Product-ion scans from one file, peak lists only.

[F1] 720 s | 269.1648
120.0807;34, 148.0755;1000, 269.1647;833
